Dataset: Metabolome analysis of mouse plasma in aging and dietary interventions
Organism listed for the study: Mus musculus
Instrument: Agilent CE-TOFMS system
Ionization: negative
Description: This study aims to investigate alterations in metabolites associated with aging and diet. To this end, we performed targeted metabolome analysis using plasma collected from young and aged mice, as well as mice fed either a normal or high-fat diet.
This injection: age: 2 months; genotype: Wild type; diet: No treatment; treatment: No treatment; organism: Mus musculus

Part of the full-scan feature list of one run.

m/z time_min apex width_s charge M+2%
60.781 27.47 3.0e3 7 - -
62.031 27.47 2.4e3 20 - -
61.582 27.47 1.7e3 9 - -
96.969 27.47 1.7e3 5 - -
94.992 27.47 1.6e3 24 - -
58.882 27.48 4.1e3 5 - -
58.629 27.48 3.6e3 5 - -
121.297 27.48 2.0e3 9 - -
58.740 27.49 4.2e3 7 - -
118.274 27.51 1.9e3 5 - -
60.184 27.54 6.5e3 7 - -
144.995 27.54 2.0e3 9 - -
121.412 27.54 1.7e3 9 - -
120.997 27.55 2.4e3 13 - -
118.413 27.55 2.0e3 6 - -
118.109 27.55 1.9e3 5 - -
118.565 27.55 1.7e3 7 - -
682.027 27.55 1.7e3 25 - -
117.933 27.55 1.4e3 7 - -
122.046 27.56 2.5e3 10 - -
118.362 27.56 2.0e3 3 - -
106.021 27.56 1.8e3 41 - -
92.593 27.56 1.7e3 6 - -
124.035 27.56 1.7e3 5 - -
58.811 27.57 4.2e3 5 - -
58.793 27.57 4.2e3 5 - -
144.990 27.58 2.3e3 23 - -
75.983 27.58 2.2e3 7 - -
61.427 27.58 2.0e3 16 - -
60.640 27.59 3.3e3 5 - -
120.843 27.59 2.6e3 6 - -
106.025 27.64 1.7e3 15 - -
120.172 27.65 7.1e3 9 - -
121.226 27.65 2.1e3 5 - -
58.865 27.66 4.0e3 5 - -
60.419 27.67 4.6e3 5 - -
61.254 27.67 2.1e3 8 - -
92.291 27.68 3.4e3 7 - -
117.970 27.68 1.4e3 5 - -
61.636 27.69 1.6e3 6 - -
118.198 27.70 1.9e3 5 - -
119.853 27.71 7.8e3 5 - -
92.313 27.73 3.1e3 3 - -
123.989 27.73 1.7e3 6 - -
61.604 27.73 1.6e3 4 - -
121.445 27.74 1.8e3 4 - -
94.991 27.75 1.4e3 4 - -
61.774 27.76 1.4e3 7 - -
61.090 27.77 3.0e3 3 - -
60.926 27.77 2.6e3 5 - -
118.451 27.78 1.8e3 5 - -
61.326 27.79 2.1e3 5 - -
59.904 27.80 7.9e3 5 - -
124.035 27.80 1.6e3 9 - -
61.677 27.80 1.6e3 5 - -
61.719 27.80 1.5e3 7 - -
61.920 27.80 1.4e3 4 - -
60.184 27.81 6.5e3 12 - -
92.268 27.81 3.8e3 7 - -
60.166 27.83 6.8e3 5 - -
92.224 27.84 4.2e3 7 - -
92.403 27.84 2.6e3 5 - -
121.829 27.84 1.4e3 7 - -
120.893 27.85 2.5e3 7 - -
60.917 27.85 2.5e3 5 - -
92.313 27.86 3.2e3 6 - -
118.615 27.87 1.6e3 5 - -
120.274 27.88 5.2e3 7 - -
58.941 27.88 4.4e3 5 - -
121.598 27.88 1.7e3 5 - -
58.909 27.90 3.9e3 7 - -
120.638 27.90 3.2e3 5 - -
118.242 27.90 2.0e3 5 - -
121.444 27.91 1.9e3 4 - -
61.171 27.94 2.3e3 5 - -
61.591 27.94 1.6e3 4 - -
